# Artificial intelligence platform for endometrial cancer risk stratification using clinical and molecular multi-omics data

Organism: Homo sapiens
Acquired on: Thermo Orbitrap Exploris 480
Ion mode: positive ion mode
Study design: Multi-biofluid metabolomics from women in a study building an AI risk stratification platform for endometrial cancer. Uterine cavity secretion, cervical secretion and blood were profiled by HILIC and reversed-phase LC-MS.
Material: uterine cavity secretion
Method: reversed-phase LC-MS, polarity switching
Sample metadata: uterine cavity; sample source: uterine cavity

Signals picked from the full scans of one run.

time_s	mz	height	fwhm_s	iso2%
501	583.441	6.3e8	3	8
501	641.495	1.0e8	4	8
501	621.397	6.4e7	4	13
501	415.254	3.3e7	3	-
502	426.358	6.4e7	4	-
502	697.490	1.9e7	3	-
503	546.355	6.0e7	3	-
503	556.441	7.7e9	4	7
503	561.397	8.9e8	4	6
503	539.415	8.3e8	4	7
503	577.371	8.7e7	4	11
503	597.468	8.3e7	5	8
503	371.227	3.9e7	3	-
503	675.476	2.6e7	3	-
505	496.340	2.7e8	4	5
505	653.463	4.6e7	3	-
505	184.073	4.0e7	4	-
505	512.415	6.7e9	3	6
505	495.389	1.0e9	4	6
505	327.201	4.8e7	3	-
506	517.371	8.6e8	4	5
506	553.442	8.4e7	4	5
506	533.345	7.5e7	4	10
506	631.450	7.2e7	3	-
507	609.437	1.1e8	4	-
507	89.060	1.7e7	17	-
508	468.388	4.9e9	3	5
508	451.363	1.4e9	3	5
508	473.345	8.7e8	3	5
508	283.175	6.0e7	3	-
508	489.318	5.6e7	4	-
509	509.416	7.6e7	4	-
509	578.911	2.1e7	4	-
509	587.424	1.7e8	3	-
510	556.897	3.3e7	3	-
510	518.322	2.6e7	6	-
510	746.561	2.0e7	3	-
511	496.339	1.1e9	5	5
511	565.411	2.2e8	4	-
511	1112.788	1.5e7	3	-
511	304.300	1.5e7	5	-
511	424.363	2.3e9	4	4
511	407.336	1.6e9	4	4
511	429.318	4.6e8	4	4
511	991.672	1.5e8	4	17
511	239.149	5.2e7	3	-
511	465.389	4.1e7	4	-
511	445.292	2.5e7	4	-
512	543.397	4.1e8	3	-
512	1068.761	6.2e7	3	19
512	534.884	6.0e7	4	-
512	702.536	3.0e7	3	-
513	521.384	4.6e8	4	-
513	1024.735	1.3e8	4	18
513	512.871	7.8e7	4	-
513	1029.690	1.7e7	3	-
514	363.310	2.2e9	4	3
514	380.337	8.3e8	4	3
514	385.292	3.6e8	3	3
514	658.509	4.4e7	3	10
514	195.123	4.4e7	4	-
514	401.266	1.8e7	3	-
514	421.363	1.5e7	3	-
515	1017.687	1.6e7	5	-
515	499.371	6.5e8	3	-
515	522.355	4.5e8	4	6
515	980.708	3.2e8	4	17
515	490.858	1.4e8	4	-
515	102.128	1.0e8	6	-
515	118.123	5.0e7	9	-
515	985.664	2.6e7	4	-
515	501.849	2.1e7	4	-
515	1043.703	1.9e7	3	-
515	1021.736	1.6e7	3	-
516	454.293	1.1e8	5	-
516	313.274	2.4e7	5	-
517	936.682	5.9e8	3	17
517	477.358	5.9e8	3	-
517	468.845	1.8e8	4	-
517	614.483	4.3e7	4	-
517	941.638	4.3e7	3	16
517	104.077	2.2e7	3	-
517	977.709	2.1e7	3	20
517	479.836	2.1e7	4	-
517	319.284	8.7e8	4	2
517	336.311	2.2e8	4	2
517	341.266	1.6e8	4	3
517	151.096	8.6e7	4	-
517	89.060	3.0e7	8	-
517	133.086	2.3e7	15	-
518	652.411	1.6e7	8	-
518	608.385	1.6e7	6	-
519	892.656	1.1e9	4	15
519	455.345	5.5e8	3	-
519	446.832	2.5e8	3	-
519	897.611	7.9e7	3	15
519	570.457	4.6e7	3	-
519	933.683	3.0e7	4	25
519	875.630	2.4e7	4	-
519	99.296	2.1e7	4	-
519	457.823	1.9e7	4	-
519	913.585	1.5e7	3	-
519	340.209	1.5e7	3	-
519	102.128	1.1e8	9	-
520	848.630	1.7e9	3	14
520	424.819	1.7e8	4	-
520	94.293	6.3e7	3	-
520	889.656	4.9e7	3	14
520	94.404	3.1e7	3	-
520	435.810	1.5e7	3	-
521	433.332	3.1e8	3	-
521	275.258	2.1e8	3	-
521	480.308	1.6e8	4	6
521	853.585	9.4e7	3	13
521	297.240	6.6e7	3	-
521	107.070	6.5e7	3	-
521	118.123	5.7e7	11	-
521	831.603	3.8e7	4	16
521	548.371	3.7e7	4	-
521	339.289	2.5e7	4	-
521	869.559	1.8e7	3	-
521	292.285	1.5e7	3	-
521	89.401	6.9e7	2	-
521	526.431	3.3e7	4	-
521	637.305	1.5e7	3	-
522	804.604	2.5e9	3	13
522	809.559	1.4e8	3	14
522	787.577	7.4e7	3	14
522	845.630	5.1e7	3	13
522	411.319	2.9e7	3	-
522	825.533	2.2e7	4	13
523	480.344	7.7e7	4	-
523	402.806	2.8e7	3	-
524	760.577	3.0e9	3	12
524	84.509	1.2e8	3	-
524	743.551	1.0e8	3	12
524	801.604	5.5e7	3	14
524	84.621	4.9e7	3	-
524	781.506	3.8e7	3	14
524	482.405	1.7e7	4	-
525	765.533	1.7e8	3	13
525	280.264	1.0e8	3	-
525	263.237	2.9e7	3	-
525	79.617	8.9e7	2	-
525	482.360	5.2e7	3	-
526	699.525	1.5e8	3	10
526	79.729	5.7e7	3	-
526	510.355	4.9e7	4	-
527	716.551	3.6e9	3	10
527	721.507	2.1e8	3	10
527	757.578	6.3e7	4	-
527	737.480	4.0e7	3	20
527	74.725	2.5e7	3	-
528	428.373	4.3e7	4	-
529	672.524	4.2e9	3	9
529	677.480	2.3e8	4	9
529	655.499	2.2e8	3	9
529	74.726	1.6e8	3	-
529	713.552	7.9e7	4	11
529	74.837	6.0e7	3	-
529	693.454	5.0e7	3	13
529	438.298	2.3e8	4	4
529	508.376	3.6e7	4	-
531	628.499	4.1e9	3	9
531	611.473	2.7e8	3	8
531	633.455	2.6e8	3	9
531	669.526	7.7e7	4	-
531	649.428	4.3e7	4	14
532	784.584	2.7e7	15	20
533	464.313	6.6e7	4	-
533	584.472	4.4e9	3	7
533	567.447	3.7e8	3	8
533	589.428	2.9e8	4	7
533	625.500	7.0e7	3	6
533	605.402	5.0e7	4	-
535	184.073	1.6e7	5	-
536	540.446	3.7e9	3	6
536	523.420	4.7e8	3	6
536	545.402	2.8e8	4	6
536	581.473	5.6e7	4	8
536	561.376	3.7e7	4	12
538	496.420	2.9e9	3	5
538	479.394	6.6e8	3	6
538	501.376	3.4e8	3	6
538	758.569	4.9e7	9	-
538	283.175	2.0e7	3	-
539	537.447	5.2e7	3	-
539	517.350	3.0e7	4	-
540	730.567	1.6e7	3	-
541	524.371	6.7e8	5	6
541	1047.735	7.3e7	4	20
541	452.394	1.6e9	3	4
541	435.368	9.0e8	3	5
541	457.350	2.8e8	4	5
541	102.128	1.5e8	17	-
541	118.123	8.6e7	10	-
541	493.421	3.6e7	4	-
541	88.112	3.2e7	10	-
541	239.149	2.1e7	3	-
542	256.264	1.5e8	3	2
542	686.541	2.2e7	3	-
542	550.387	1.8e7	3	-
542	74.060	1.6e7	27	-
543	86.097	1.8e7	11	-
543	98.984	1.6e7	5	-
544	391.342	9.6e8	4	4
544	408.368	4.6e8	4	4
544	413.324	2.0e8	5	4
544	642.515	2.0e7	4	8
544	920.688	1.6e7	3	21
544	249.254	1.5e7	7	-
545	482.324	1.3e8	4	5
545	449.395	3.5e7	3	5
545	341.305	2.3e7	4	-
546	282.279	6.0e8	3	2
546	663.454	5.8e7	10	11
546	265.253	3.0e7	3	-
546	876.662	2.7e7	3	16
546	247.242	1.5e7	3	-
547	102.128	2.0e8	5	-
547	598.489	2.7e7	3	7
547	721.506	2.4e7	7	17
547	347.315	4.7e8	3	3
547	364.342	1.7e8	3	3
547	369.297	1.2e8	3	3
547	151.097	2.9e7	4	-
548	832.635	5.6e7	3	13
549	116.107	4.7e7	9	-
549	554.463	2.6e7	3	6
550	788.609	7.1e7	4	13
550	86.097	2.4e7	7	-
551	102.128	2.8e8	3	-
551	303.290	8.0e7	3	-
551	325.271	4.0e7	3	-
551	107.070	1.6e7	3	-
551	744.583	1.1e8	3	11
551	510.436	2.2e7	3	7
552	74.060	3.5e7	9	-
554	700.557	1.3e8	3	10
554	102.128	2.9e8	5	-
554	118.123	1.5e8	14	-
554	74.060	3.7e7	2	-
555	86.097	2.3e7	5	-
555	510.392	1.7e7	4	-
556	656.531	1.3e8	4	9
557	466.329	1.0e8	4	4
557	118.123	1.5e8	3	-
558	612.504	1.3e8	3	8
558	102.128	3.0e8	3	-
558	538.444	3.6e7	3	-
560	568.478	1.1e8	3	7
561	102.128	2.9e8	3	-
562	270.280	2.4e7	3	-
562	132.138	1.5e8	24	-
562	524.452	7.3e7	3	6
562	298.311	7.2e7	3	2
562	529.407	1.5e7	3	-
563	284.295	4.0e7	3	-
563	507.425	1.5e7	3	7
564	102.128	3.1e8	3	-
564	86.097	2.7e7	9	-
564	74.060	4.3e7	11	-
564	401.283	1.5e7	4	-
565	480.426	4.1e7	3	5
565	463.399	2.2e7	3	4
566	344.262	1.0e8	5	4
566	616.177	6.2e7	54	-
566	816.574	1.7e7	7	13
566	485.381	1.7e7	3	-
566	118.123	1.9e8	6	-
567	132.138	1.8e8	20	-
568	284.295	1.1e8	3	2
568	149.023	3.4e7	3	-
568	86.097	3.2e7	7	-
568	391.284	2.5e7	3	-
568	419.373	2.3e7	3	-
568	310.310	2.2e7	3	-
572	102.091	2.3e7	83	-
572	98.984	1.9e7	4	-
572	794.606	1.7e7	13	15
574	312.326	1.9e7	3	-
575	74.060	4.6e7	13	-
576	336.312	2.8e8	3	2
576	768.590	2.1e7	10	-
578	102.128	3.2e8	20	-
578	118.122	1.6e8	4	-
580	431.179	1.9e7	3	-
581	74.060	5.2e7	4	-
584	326.342	8.6e7	3	2
584	810.600	2.9e7	9	-
584	298.311	2.4e7	3	-
585	74.060	4.9e7	7	-
586	312.326	2.5e7	3	-
586	327.253	1.6e8	4	3
586	488.394	1.2e8	4	6
586	493.350	1.5e7	4	7
587	132.138	1.9e8	5	-
589	338.342	2.0e8	3	3
589	118.122	1.8e8	10	-
591	536.428	1.7e7	3	-
593	102.128	3.3e8	9	-
593	74.060	5.2e7	7	-
593	770.605	2.7e7	8	13
593	132.138	1.9e8	10	-
593	118.122	1.8e8	7	-
595	372.293	1.0e8	5	3
595	786.600	5.1e7	19	14
595	744.590	2.0e7	9	12
596	340.357	2.4e7	3	-
598	760.584	8.1e7	8	13
599	116.107	8.1e7	75	-
599	74.060	4.9e7	3	-
602	74.060	4.8e7	5	-
603	516.426	1.4e8	3	6
603	355.284	1.2e8	4	3
603	327.253	5.6e7	3	3
603	521.381	1.7e7	3	7
603	132.138	2.0e8	15	-
603	118.122	1.9e8	5	-
603	88.112	7.2e7	62	-
604	407.385	7.0e7	3	3
604	429.372	2.0e7	3	6
604	830.569	1.9e7	5	-
611	118.122	1.7e8	12	-
611	74.060	4.8e7	12	-
613	806.569	7.7e7	6	15
614	103.131	2.2e7	3	-
617	88.112	6.8e7	5	-
617	86.097	3.1e7	3	-
617	780.554	4.6e7	6	-
618	132.138	2.0e8	13	-
618	74.060	5.0e7	5	-
621	544.457	4.6e7	3	7
621	355.284	3.5e7	3	3
621	383.315	1.9e7	3	-
621	730.538	1.5e7	5	-
621	756.553	2.9e7	14	14
622	118.122	1.7e8	5	-
622	74.060	4.5e7	3	-
622	832.585	1.5e7	7	-
625	806.569	1.4e8	9	-
627	116.107	7.4e7	15	-
627	74.060	4.6e7	5	-
629	701.559	2.1e7	6	11
630	74.060	4.7e7	9	-
631	132.138	2.1e8	7	-
633	808.584	8.6e7	7	15
634	132.138	2.3e8	3	-
634	118.122	2.0e8	10	-
634	88.112	1.0e8	19	-
637	782.569	2.5e8	11	14
638	118.122	2.5e8	3	-
640	72.081	1.8e7	20	-
640	88.112	1.4e8	6	-
640	76.076	1.5e7	13	-
641	74.060	2.3e7	13	-
642	102.128	5.7e8	50	-
642	158.154	4.4e7	41	-
642	146.154	4.3e7	64	-
642	133.142	2.6e7	41	-
644	90.092	1.7e7	9	-
644	118.122	3.7e8	8	-
644	132.138	3.2e8	11	-
644	86.097	5.8e7	24	-
644	72.081	2.1e7	5	-
644	76.076	2.0e7	7	-
645	249.254	3.1e7	10	-
646	235.238	2.8e7	9	-
646	104.107	2.0e7	17	-
649	584.473	3.1e7	6	-
650	540.447	2.2e7	6	-
650	600.468	1.0e8	4	6
650	644.494	1.0e8	4	10
650	556.442	9.1e7	4	7
650	512.416	7.0e7	4	5
650	468.390	4.4e7	4	4
650	628.500	3.2e7	6	-
650	672.526	2.9e7	6	9
650	716.552	2.4e7	5	-
650	760.579	2.2e7	5	14
650	561.398	1.9e7	4	-
650	424.363	1.9e7	4	-
650	605.424	1.9e7	4	5
650	473.345	1.8e7	4	-
650	517.371	1.7e7	4	6
650	649.451	1.6e7	4	11
650	429.319	1.5e7	4	-
650	804.604	1.5e7	5	14
651	688.520	9.6e7	3	11
651	732.547	8.4e7	3	11
651	776.573	6.5e7	3	13
651	820.599	4.1e7	3	14
651	864.625	2.5e7	3	11
651	908.651	1.5e7	3	17
651	463.343	1.5e7	3	-
660	140.002	3.0e7	21	1
661	262.982	1.4e7	18	2
691	98.975	1.6e7	16	-
694	98.975	1.5e7	4	-
700	98.975	1.6e7	5	-
707	98.975	1.6e7	5	-
711	98.975	1.6e7	3	-
714	98.975	1.5e7	5	-
